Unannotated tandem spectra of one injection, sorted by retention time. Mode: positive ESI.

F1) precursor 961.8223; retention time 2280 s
(256.971) 0.104
(457.480) 0.030
(527.567) 0.011
(528.400) 0.030
(537.284) 0.013
(593.327) 0.026
(663.528) 0.028
(681.784) 0.013
(745.951) 0.072
(746.892) 0.027
(747.737) 0.018
(807.890) 0.016
(959.522) 0.011
(961.811) 1.000

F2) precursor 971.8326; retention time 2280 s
(231.111) 0.028
(249.088) 0.159
(803.732) 0.033
(939.782) 0.480
(940.886) 0.092
(953.763) 1.000
(954.744) 0.222

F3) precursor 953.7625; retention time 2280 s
(217.007) 0.077
(231.010) 0.169
(249.067) 1.000
(389.470) 0.105
(427.399) 0.083
(505.530) 0.077
(519.570) 0.076
(529.367) 0.469
(561.546) 0.057
(571.600) 0.042
(585.517) 0.258
(599.449) 0.387
(603.545) 0.155
(641.535) 0.105
(655.582) 0.615
(656.508) 0.058
(673.505) 0.158
(723.682) 0.116

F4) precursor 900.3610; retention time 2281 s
(247.110) 0.250
(344.004) 0.375
(527.545) 1.000
(601.661) 0.291
(607.413) 0.671
(608.460) 0.290
(621.465) 0.233
(623.983) 0.521
(625.111) 0.268
(801.191) 0.237
(802.226) 0.563
(817.678) 0.354
(818.365) 0.596
(819.367) 0.268
(820.449) 0.242
(869.659) 0.336
(881.012) 0.440
(883.869) 0.502

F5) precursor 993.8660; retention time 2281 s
(271.044) 0.812
(289.019) 0.172
(457.520) 0.159
(527.579) 0.117
(745.849) 0.581
(746.930) 0.342
(825.833) 1.000
(826.864) 0.441
(827.955) 0.071
(881.893) 0.471
(882.839) 0.284
(899.959) 0.057
(961.833) 0.921
(962.827) 0.532
(963.987) 0.076
(975.842) 0.468
(976.949) 0.331
(991.756) 0.135

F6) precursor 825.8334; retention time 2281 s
(527.689) 0.138
(546.692) 0.056
(728.990) 0.085
(745.803) 1.000
(746.834) 0.637
(748.046) 0.026
(823.989) 0.128

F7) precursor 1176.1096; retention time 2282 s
(949.810) 0.022
(1037.830) 0.196
(1038.958) 0.077
(1105.659) 1.000
(1106.733) 0.475
(1107.731) 0.120
(1127.736) 0.030
(1172.968) 0.036
(1173.925) 0.038

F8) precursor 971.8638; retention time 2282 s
(231.138) 0.028
(249.038) 0.164
(803.716) 0.029
(939.768) 0.433
(940.797) 0.116
(953.761) 1.000
(954.751) 0.247

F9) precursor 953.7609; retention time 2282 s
(217.036) 0.135
(231.075) 0.232
(249.064) 1.000
(337.408) 0.160
(427.001) 0.050
(427.677) 0.040
(435.352) 0.055
(449.459) 0.059
(519.585) 0.056
(529.419) 0.550
(585.385) 0.217
(599.449) 0.434
(603.351) 0.092
(655.523) 0.401
(656.508) 0.054
(673.464) 0.154
(723.292) 0.042
(723.906) 0.057

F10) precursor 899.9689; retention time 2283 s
(527.411) 1.000
(528.569) 0.305
(543.844) 0.188
(544.515) 0.117
(601.763) 0.117
(607.316) 0.734
(608.231) 0.132
(621.503) 0.098
(623.579) 0.100
(624.244) 0.441
(625.362) 0.116
(801.007) 0.566
(801.788) 0.136
(818.260) 0.580
(819.398) 0.127
(881.085) 0.466
(882.171) 0.153
(883.562) 0.116

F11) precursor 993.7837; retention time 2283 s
(271.066) 0.805
(289.165) 0.142
(457.444) 0.159
(527.493) 0.108
(713.608) 0.052
(745.887) 0.632
(746.903) 0.308
(825.871) 0.880
(826.931) 0.455
(827.942) 0.045
(881.871) 0.431
(882.936) 0.261
(899.936) 0.068
(961.785) 1.000
(962.820) 0.549
(975.811) 0.513
(976.858) 0.278
(991.852) 0.089

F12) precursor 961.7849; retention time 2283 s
(257.116) 1.000
(258.133) 0.087
(294.931) 0.104
(457.525) 0.591
(527.665) 0.201
(529.002) 0.158
(593.527) 0.045
(607.280) 0.040
(663.688) 0.279
(681.512) 0.081
(745.869) 0.568
(746.855) 0.358
(807.964) 0.350
(933.073) 0.040
(959.649) 0.546

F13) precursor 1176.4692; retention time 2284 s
(745.940) 0.024
(949.994) 0.029
(963.801) 0.026
(1037.793) 0.249
(1038.821) 0.075
(1039.862) 0.033
(1105.747) 1.000
(1106.731) 0.515
(1107.777) 0.140
(1108.804) 0.033
(1110.368) 0.024
(1127.635) 0.037
(1173.857) 0.060

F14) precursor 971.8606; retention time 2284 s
(231.073) 0.025
(249.005) 0.166
(803.739) 0.032
(939.663) 0.407
(940.826) 0.116
(953.668) 1.000
(954.767) 0.256

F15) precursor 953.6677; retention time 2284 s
(217.118) 0.080
(231.115) 0.179
(249.130) 1.000
(337.408) 0.148
(407.455) 0.198
(427.413) 0.063
(449.436) 0.049
(505.509) 0.043
(519.538) 0.048
(529.452) 0.512
(530.248) 0.032
(585.429) 0.305
(599.498) 0.494
(600.608) 0.055
(603.337) 0.140
(655.609) 0.516
(673.477) 0.232
(723.748) 0.087

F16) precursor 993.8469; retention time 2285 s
(271.045) 0.860
(289.083) 0.156
(457.467) 0.128
(527.585) 0.061
(746.012) 0.599
(746.927) 0.327
(825.796) 0.973
(826.846) 0.463
(828.006) 0.110
(881.885) 0.481
(882.829) 0.272
(961.849) 1.000
(962.856) 0.503
(963.959) 0.083
(975.891) 0.603
(976.895) 0.253
(977.916) 0.061
(991.809) 0.126

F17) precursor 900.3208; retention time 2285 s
(247.113) 0.174
(527.442) 0.959
(528.512) 0.365
(544.182) 0.227
(601.619) 0.158
(607.299) 0.829
(608.197) 0.305
(621.499) 0.162
(624.152) 0.759
(800.723) 0.180
(801.386) 0.393
(802.311) 0.434
(818.073) 1.000
(819.209) 0.348
(881.114) 0.409
(881.840) 0.311
(882.653) 0.299
(883.581) 0.271

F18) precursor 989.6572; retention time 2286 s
(270.983) 0.136
(373.173) 0.462
(406.405) 0.199
(711.443) 0.115
(713.389) 0.173
(743.968) 0.134
(777.990) 0.166
(823.905) 0.184
(907.961) 0.295
(908.762) 0.239
(941.531) 0.131
(957.295) 0.120
(959.958) 0.153
(965.999) 0.131
(971.236) 0.332
(971.894) 0.527
(973.711) 0.250
(987.843) 1.000

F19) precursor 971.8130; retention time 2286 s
(231.067) 0.026
(249.111) 0.157
(803.789) 0.030
(939.729) 0.442
(940.812) 0.103
(953.622) 1.000
(954.649) 0.283

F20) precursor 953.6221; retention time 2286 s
(217.113) 0.099
(231.043) 0.269
(249.071) 1.000
(357.298) 0.081
(425.145) 0.043
(427.124) 0.090
(505.564) 0.043
(519.600) 0.063
(529.454) 0.384
(585.406) 0.309
(599.445) 0.353
(600.423) 0.064
(603.472) 0.093
(655.603) 0.436
(656.647) 0.046
(673.394) 0.120
(674.629) 0.051
(723.682) 0.063

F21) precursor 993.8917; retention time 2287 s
(271.043) 0.865
(289.110) 0.172
(457.551) 0.164
(527.591) 0.112
(745.970) 0.607
(746.971) 0.282
(825.784) 1.000
(826.836) 0.439
(827.953) 0.098
(881.859) 0.605
(882.949) 0.291
(883.944) 0.062
(961.852) 0.988
(962.795) 0.499
(963.827) 0.076
(975.836) 0.598
(976.824) 0.346
(991.908) 0.116

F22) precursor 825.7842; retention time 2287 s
(527.521) 0.203
(745.067) 0.101
(745.952) 0.907
(747.001) 1.000

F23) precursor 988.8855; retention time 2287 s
(641.284) 0.522
(687.897) 0.535
(689.875) 0.703
(713.594) 0.672
(716.047) 0.517
(776.545) 0.410
(821.971) 0.382
(907.634) 0.555
(908.660) 0.652
(926.698) 0.470
(939.733) 0.386
(951.409) 0.521
(953.577) 0.379
(968.489) 0.611
(969.635) 0.521
(970.542) 0.520
(972.691) 0.619
(987.308) 1.000

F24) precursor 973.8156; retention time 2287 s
(231.040) 0.032
(249.022) 0.238
(803.724) 0.032
(939.668) 0.448
(940.783) 0.268
(941.834) 0.079
(953.710) 1.000
(954.771) 0.588
(955.770) 0.159

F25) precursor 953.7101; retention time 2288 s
(217.115) 0.086
(231.091) 0.166
(249.109) 1.000
(250.048) 0.038
(357.376) 0.037
(408.439) 0.038
(427.494) 0.041
(449.532) 0.053
(519.603) 0.058
(529.362) 0.414
(561.405) 0.035
(585.427) 0.206
(599.406) 0.322
(600.429) 0.093
(603.293) 0.071
(655.497) 0.314
(656.537) 0.100
(673.577) 0.159

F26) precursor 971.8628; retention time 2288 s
(231.129) 0.026
(249.105) 0.153
(803.717) 0.034
(939.793) 0.417
(940.768) 0.105
(953.701) 1.000
(954.706) 0.232

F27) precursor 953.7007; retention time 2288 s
(217.074) 0.086
(231.131) 0.168
(249.162) 1.000
(337.305) 0.224
(357.434) 0.087
(407.381) 0.174
(427.496) 0.118
(505.617) 0.102
(519.619) 0.062
(529.360) 0.384
(530.344) 0.055
(585.379) 0.279
(599.443) 0.308
(603.465) 0.124
(655.501) 0.472
(656.573) 0.058
(673.497) 0.239
(723.725) 0.069

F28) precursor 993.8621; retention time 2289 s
(271.087) 0.790
(289.026) 0.157
(457.361) 0.146
(527.586) 0.112
(745.844) 0.541
(746.882) 0.341
(825.875) 1.000
(826.841) 0.468
(827.823) 0.061
(881.972) 0.520
(882.888) 0.258
(900.977) 0.079
(961.791) 0.951
(962.801) 0.564
(963.861) 0.076
(975.815) 0.610
(976.861) 0.336
(991.943) 0.084

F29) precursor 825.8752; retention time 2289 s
(457.453) 0.033
(598.983) 0.011
(728.038) 0.032
(746.023) 0.337
(747.045) 0.095
(747.808) 0.017
(823.987) 0.029
(825.882) 1.000

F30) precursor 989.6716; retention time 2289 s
(271.140) 0.368
(373.260) 0.164
(711.549) 0.215
(714.492) 0.171
(715.483) 0.270
(717.747) 0.174
(743.932) 0.169
(823.955) 0.183
(907.839) 0.393
(908.835) 0.409
(909.875) 0.229
(941.455) 0.167
(959.710) 0.308
(969.593) 0.179
(970.735) 0.234
(971.784) 0.204
(973.918) 0.496
(987.829) 1.000

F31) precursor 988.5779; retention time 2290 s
(302.145) 0.214
(543.942) 0.202
(566.257) 0.202
(689.875) 0.376
(713.609) 1.000
(714.886) 0.241
(737.034) 0.208
(777.435) 0.251
(857.419) 0.212
(881.950) 0.619
(907.850) 0.895
(960.273) 0.441
(968.661) 0.764
(969.804) 0.998
(970.603) 0.233
(971.831) 0.911
(972.582) 0.206
(986.043) 0.498

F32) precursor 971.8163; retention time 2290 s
(231.028) 0.027
(249.095) 0.150
(803.837) 0.027
(939.776) 0.428
(940.742) 0.107
(953.694) 1.000
(954.711) 0.236

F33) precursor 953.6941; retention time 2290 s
(217.024) 0.078
(231.102) 0.142
(249.128) 1.000
(338.690) 0.041
(425.255) 0.033
(449.425) 0.062
(519.542) 0.059
(529.477) 0.518
(530.553) 0.051
(585.566) 0.318
(599.544) 0.361
(600.478) 0.036
(603.289) 0.114
(641.508) 0.069
(655.571) 0.515
(656.578) 0.058
(673.485) 0.255
(723.534) 0.059

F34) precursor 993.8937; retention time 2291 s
(271.046) 0.743
(289.172) 0.153
(457.439) 0.117
(527.470) 0.112
(745.836) 0.630
(746.850) 0.330
(825.870) 0.942
(826.898) 0.491
(827.979) 0.056
(881.773) 0.515
(882.855) 0.232
(883.953) 0.057
(961.845) 1.000
(962.785) 0.517
(963.923) 0.073
(975.779) 0.515
(976.780) 0.281
(991.946) 0.088

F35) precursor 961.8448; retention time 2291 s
(257.047) 1.000
(258.145) 0.049
(295.185) 0.150
(458.434) 0.085
(527.616) 0.489
(593.371) 0.226
(594.357) 0.063
(663.724) 0.180
(664.947) 0.100
(681.757) 0.068
(728.003) 0.082
(745.938) 0.901
(746.821) 0.499
(747.915) 0.044
(807.780) 0.054
(959.778) 0.221

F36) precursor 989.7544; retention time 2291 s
(373.367) 0.108
(695.520) 0.134
(713.519) 0.405
(714.798) 0.136
(743.771) 0.162
(786.655) 0.104
(823.625) 0.138
(851.630) 0.089
(879.771) 0.134
(907.684) 0.378
(908.823) 0.091
(928.639) 0.140
(955.721) 0.095
(959.923) 0.240
(965.772) 0.123
(971.914) 0.307
(973.803) 0.185
(987.763) 1.000

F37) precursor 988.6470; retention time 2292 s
(427.237) 0.302
(571.727) 0.392
(605.570) 0.281
(690.004) 0.281
(711.743) 0.303
(713.005) 0.561
(715.964) 0.282
(811.896) 0.297
(901.377) 0.325
(907.965) 0.381
(908.764) 0.361
(953.839) 0.544
(955.898) 0.279
(968.871) 1.000
(969.824) 0.404
(970.774) 0.679
(972.000) 0.634
(986.774) 0.830

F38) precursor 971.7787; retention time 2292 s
(231.186) 0.021
(249.093) 0.147
(803.764) 0.031
(939.694) 0.433
(940.834) 0.098
(953.671) 1.000
(954.728) 0.208

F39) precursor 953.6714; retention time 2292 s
(217.109) 0.063
(231.193) 0.223
(249.042) 1.000
(389.422) 0.044
(427.410) 0.046
(435.487) 0.052
(449.391) 0.042
(505.607) 0.068
(519.465) 0.095
(529.439) 0.480
(530.409) 0.057
(585.445) 0.178
(599.404) 0.484
(603.487) 0.085
(655.482) 0.412
(656.497) 0.046
(673.483) 0.142
(723.879) 0.048

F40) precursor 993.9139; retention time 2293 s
(271.060) 0.899
(289.150) 0.130
(457.499) 0.148
(527.552) 0.128
(745.969) 0.550
(746.888) 0.316
(747.969) 0.063
(825.791) 1.000
(826.908) 0.585
(828.015) 0.071
(881.863) 0.485
(882.935) 0.322
(961.861) 0.919
(962.886) 0.555
(963.832) 0.067
(975.864) 0.594
(976.873) 0.273
(991.861) 0.125

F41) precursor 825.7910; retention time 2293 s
(457.521) 0.084
(458.410) 0.102
(527.701) 0.068
(528.778) 0.076
(727.936) 0.054
(745.956) 1.000
(746.935) 0.380
(748.024) 0.052
(823.779) 0.180

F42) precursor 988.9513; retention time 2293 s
(271.063) 0.318
(484.815) 0.288
(534.663) 0.306
(541.416) 0.352
(559.637) 0.445
(696.657) 0.451
(697.543) 0.382
(708.683) 0.342
(713.691) 0.977
(714.596) 0.513
(907.947) 0.599
(919.544) 0.646
(943.695) 0.362
(954.438) 0.344
(962.336) 0.419
(969.921) 0.922
(971.879) 0.404
(986.617) 1.000

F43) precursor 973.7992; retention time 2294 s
(231.043) 0.029
(249.078) 0.237
(803.781) 0.030
(939.757) 0.450
(940.762) 0.232
(941.885) 0.075
(953.715) 1.000
(954.741) 0.594
(955.750) 0.161

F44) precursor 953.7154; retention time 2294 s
(231.131) 0.170
(249.069) 1.000
(337.420) 0.174
(389.415) 0.046
(519.628) 0.048
(529.360) 0.466
(530.518) 0.092
(561.665) 0.055
(585.440) 0.204
(586.573) 0.061
(599.500) 0.381
(600.498) 0.042
(603.449) 0.113
(655.476) 0.464
(656.523) 0.084
(673.495) 0.160
(674.512) 0.075
(723.431) 0.051

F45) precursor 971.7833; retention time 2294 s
(231.068) 0.021
(249.079) 0.151
(803.627) 0.030
(939.701) 0.402
(940.873) 0.106
(953.738) 1.000
(954.804) 0.204

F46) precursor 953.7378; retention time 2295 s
(231.102) 0.218
(249.077) 1.000
(253.172) 0.062
(319.381) 0.061
(427.471) 0.103
(449.440) 0.062
(505.561) 0.071
(519.715) 0.068
(529.348) 0.543
(530.375) 0.059
(561.643) 0.066
(585.423) 0.242
(586.553) 0.080
(599.404) 0.486
(641.440) 0.082
(655.559) 0.499
(656.584) 0.119
(673.408) 0.187

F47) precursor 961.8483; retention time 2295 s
(257.025) 1.000
(457.465) 0.482
(527.486) 0.115
(537.317) 0.073
(593.288) 0.081
(607.345) 0.116
(611.570) 0.042
(663.577) 0.214
(681.954) 0.060
(727.898) 0.114
(745.966) 0.898
(746.944) 0.167
(747.634) 0.141
(808.060) 0.081
(808.927) 0.082
(959.916) 0.357

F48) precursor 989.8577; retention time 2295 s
(271.032) 0.235
(608.741) 0.107
(641.494) 0.132
(713.562) 0.491
(714.623) 0.101
(743.998) 0.543
(823.822) 0.565
(862.680) 0.133
(880.075) 0.401
(908.871) 0.212
(942.714) 0.152
(955.787) 0.096
(959.998) 0.657
(969.630) 0.291
(971.268) 0.157
(972.172) 0.219
(973.550) 0.661
(987.619) 1.000

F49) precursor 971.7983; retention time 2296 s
(231.066) 0.027
(249.098) 0.150
(803.735) 0.028
(939.802) 0.441
(940.868) 0.093
(953.692) 1.000
(954.769) 0.196

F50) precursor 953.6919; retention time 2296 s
(231.085) 0.127
(249.074) 1.000
(253.254) 0.050
(319.347) 0.056
(389.479) 0.070
(407.498) 0.228
(409.482) 0.052
(427.409) 0.050
(505.356) 0.059
(519.510) 0.048
(529.420) 0.378
(585.519) 0.207
(599.601) 0.276
(603.589) 0.059
(655.681) 0.387
(656.637) 0.045
(673.458) 0.113
(723.657) 0.082

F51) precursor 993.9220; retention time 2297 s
(271.071) 0.895
(289.185) 0.157
(457.387) 0.112
(527.538) 0.100
(745.905) 0.568
(746.917) 0.375
(825.891) 0.882
(826.850) 0.434
(827.921) 0.085
(881.857) 0.428
(882.902) 0.328
(961.835) 1.000
(962.820) 0.482
(963.869) 0.106
(975.801) 0.566
(976.803) 0.294
(977.860) 0.055
(991.869) 0.094

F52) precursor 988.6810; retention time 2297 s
(390.418) 0.192
(604.788) 0.186
(621.680) 0.289
(643.389) 0.488
(690.965) 0.301
(711.571) 0.200
(713.617) 1.000
(718.270) 0.166
(776.449) 0.164
(907.622) 0.227
(926.118) 0.232
(934.647) 0.269
(943.753) 0.182
(954.562) 0.290
(963.686) 0.356
(967.473) 0.203
(969.776) 0.488
(971.659) 0.212

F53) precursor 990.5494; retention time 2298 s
(271.048) 0.274
(457.540) 0.185
(525.406) 0.078
(586.653) 0.086
(643.594) 1.000
(691.130) 0.136
(695.797) 0.099
(713.632) 0.863
(714.760) 0.149
(743.807) 0.448
(823.944) 0.616
(879.916) 0.436
(881.085) 0.191
(959.737) 0.604
(967.448) 0.087
(973.889) 0.646
(988.001) 0.135
(988.727) 0.320

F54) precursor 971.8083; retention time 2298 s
(231.074) 0.026
(249.108) 0.163
(803.660) 0.030
(939.823) 0.420
(940.901) 0.080
(953.766) 1.000
(954.779) 0.182

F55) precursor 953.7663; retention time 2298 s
(217.048) 0.043
(231.092) 0.180
(248.999) 1.000
(253.312) 0.069
(337.419) 0.282
(427.343) 0.073
(443.381) 0.033
(449.439) 0.034
(519.449) 0.055
(529.406) 0.390
(530.408) 0.049
(571.499) 0.037
(585.401) 0.248
(599.412) 0.344
(603.535) 0.089
(655.498) 0.566
(656.559) 0.050
(673.629) 0.112

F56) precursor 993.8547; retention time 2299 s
(271.074) 0.842
(272.012) 0.047
(289.072) 0.136
(457.425) 0.124
(527.492) 0.107
(745.909) 0.540
(746.873) 0.331
(825.927) 0.941
(826.876) 0.412
(827.911) 0.083
(881.841) 0.466
(882.945) 0.323
(961.785) 1.000
(962.820) 0.601
(963.873) 0.075
(975.843) 0.577
(976.859) 0.265
(991.837) 0.094

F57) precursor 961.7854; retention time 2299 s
(256.934) 0.811
(457.518) 0.406
(527.584) 0.265
(528.586) 0.034
(594.519) 0.060
(681.630) 0.056
(729.112) 0.079
(743.828) 0.041
(745.978) 1.000
(808.161) 0.041
(960.006) 0.142

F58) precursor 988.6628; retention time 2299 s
(289.333) 0.074
(304.352) 0.107
(418.435) 0.092
(505.124) 0.081
(581.228) 0.084
(643.580) 0.156
(690.312) 0.075
(713.636) 0.203
(714.612) 0.307
(715.703) 0.093
(817.790) 0.107
(907.793) 0.267
(939.917) 0.194
(951.489) 0.074
(952.866) 0.085
(969.210) 1.000
(970.795) 0.260
(986.996) 0.340

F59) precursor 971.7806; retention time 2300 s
(249.134) 0.151
(803.773) 0.034
(939.718) 0.431
(940.710) 0.048
(953.678) 1.000
(954.722) 0.075

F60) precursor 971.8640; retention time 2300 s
(231.084) 0.025
(249.024) 0.165
(803.692) 0.031
(939.787) 0.399
(940.898) 0.103
(953.760) 1.000
(954.801) 0.221

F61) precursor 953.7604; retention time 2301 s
(217.088) 0.066
(231.130) 0.148
(249.019) 1.000
(407.498) 0.214
(427.332) 0.048
(443.490) 0.049
(529.308) 0.443
(530.386) 0.065
(585.534) 0.249
(586.489) 0.034
(599.401) 0.346
(600.539) 0.036
(603.260) 0.086
(641.455) 0.035
(655.540) 0.388
(656.455) 0.087
(673.481) 0.141
(723.546) 0.042

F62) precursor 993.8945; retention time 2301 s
(271.029) 0.821
(289.101) 0.108
(457.425) 0.144
(527.501) 0.115
(745.864) 0.606
(746.940) 0.370
(825.808) 0.991
(826.865) 0.537
(828.001) 0.054
(881.916) 0.428
(882.898) 0.217
(961.790) 1.000
(962.885) 0.599
(963.847) 0.090
(975.922) 0.565
(976.909) 0.331
(978.009) 0.053
(991.771) 0.090

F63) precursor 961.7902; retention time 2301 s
(238.857) 0.050
(257.111) 0.832
(257.885) 0.064
(457.514) 0.561
(458.458) 0.065
(527.630) 0.328
(528.694) 0.154
(537.387) 0.123
(593.425) 0.051
(608.550) 0.180
(663.252) 0.271
(745.820) 1.000
(746.998) 0.649
(807.826) 0.082
(959.930) 0.214

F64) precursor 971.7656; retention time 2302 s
(231.026) 0.027
(249.178) 0.165
(803.788) 0.029
(939.746) 0.501
(951.863) 0.043
(953.726) 1.000

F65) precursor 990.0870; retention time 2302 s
(271.101) 0.681
(373.251) 0.194
(641.627) 0.349
(643.480) 0.367
(713.544) 0.599
(714.444) 0.536
(724.677) 0.197
(743.949) 0.407
(823.880) 0.897
(879.806) 0.839
(891.780) 0.149
(898.127) 0.145
(930.744) 0.141
(957.797) 0.184
(959.833) 1.000
(971.947) 0.211
(973.766) 0.519
(987.868) 0.910

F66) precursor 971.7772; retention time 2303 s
(231.137) 0.024
(249.026) 0.170
(803.700) 0.030
(939.765) 0.436
(940.815) 0.102
(953.742) 1.000
(954.723) 0.207

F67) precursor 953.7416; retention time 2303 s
(217.004) 0.089
(231.021) 0.172
(249.121) 1.000
(435.495) 0.039
(505.580) 0.087
(519.515) 0.069
(529.442) 0.459
(530.464) 0.033
(585.425) 0.259
(586.504) 0.036
(599.487) 0.458
(600.462) 0.035
(603.375) 0.166
(655.536) 0.552
(656.567) 0.118
(673.365) 0.190
(723.769) 0.126
(921.771) 0.047

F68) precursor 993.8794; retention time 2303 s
(271.090) 0.839
(289.146) 0.164
(457.405) 0.181
(527.622) 0.090
(745.849) 0.588
(746.871) 0.341
(825.872) 0.983
(826.887) 0.482
(827.881) 0.064
(881.847) 0.442
(882.924) 0.334
(961.778) 1.000
(962.838) 0.601
(963.942) 0.089
(975.870) 0.524
(976.901) 0.294
(978.011) 0.063
(991.834) 0.088

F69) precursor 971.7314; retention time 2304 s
(231.014) 0.020
(249.114) 0.122
(939.819) 0.434
(940.908) 0.020
(953.707) 1.000
(954.761) 0.067

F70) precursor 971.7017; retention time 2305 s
(231.141) 0.023
(249.097) 0.116
(803.814) 0.039
(939.713) 0.456
(951.870) 0.028
(953.770) 1.000

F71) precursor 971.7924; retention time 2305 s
(231.073) 0.025
(249.021) 0.171
(803.827) 0.033
(939.824) 0.475
(940.906) 0.091
(953.785) 1.000
(954.730) 0.219

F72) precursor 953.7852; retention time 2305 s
(217.099) 0.044
(231.133) 0.168
(248.992) 1.000
(449.541) 0.058
(505.541) 0.049
(519.565) 0.094
(529.479) 0.466
(530.415) 0.045
(571.448) 0.025
(585.447) 0.284
(599.453) 0.415
(603.346) 0.188
(641.504) 0.023
(655.461) 0.642
(656.600) 0.043
(673.463) 0.235
(674.371) 0.027
(723.731) 0.029

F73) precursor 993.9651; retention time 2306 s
(271.093) 0.975
(289.115) 0.173
(457.398) 0.164
(527.563) 0.139
(745.908) 0.548
(746.842) 0.314
(825.885) 1.000
(826.889) 0.515
(827.884) 0.108
(881.883) 0.568
(882.901) 0.319
(899.761) 0.066
(961.796) 0.989
(962.840) 0.531
(963.907) 0.096
(975.807) 0.577
(976.815) 0.352
(991.886) 0.124

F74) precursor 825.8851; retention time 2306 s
(457.465) 0.094
(527.643) 0.303
(528.471) 0.043
(727.948) 0.077
(745.908) 1.000
(746.892) 0.740
(747.719) 0.094
(823.896) 0.153

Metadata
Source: Halococcoides cellulosivorans
Mass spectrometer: LTQ XL
Preparation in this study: Freeze-dried biomass extracted by modified Bligh-Dyer, redissolved in hexane:isopropanol:water, analysed by normal-phase HPLC-ion trap MS (LTQ XL).
Run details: setting: hypersaline lake isolate; material: archaeal biomass lipid extract
Project: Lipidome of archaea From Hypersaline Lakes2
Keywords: amylolytic natronoarchaea, sulfur-respiring haloarchaea, hypersaline lakes, lipids, archaea
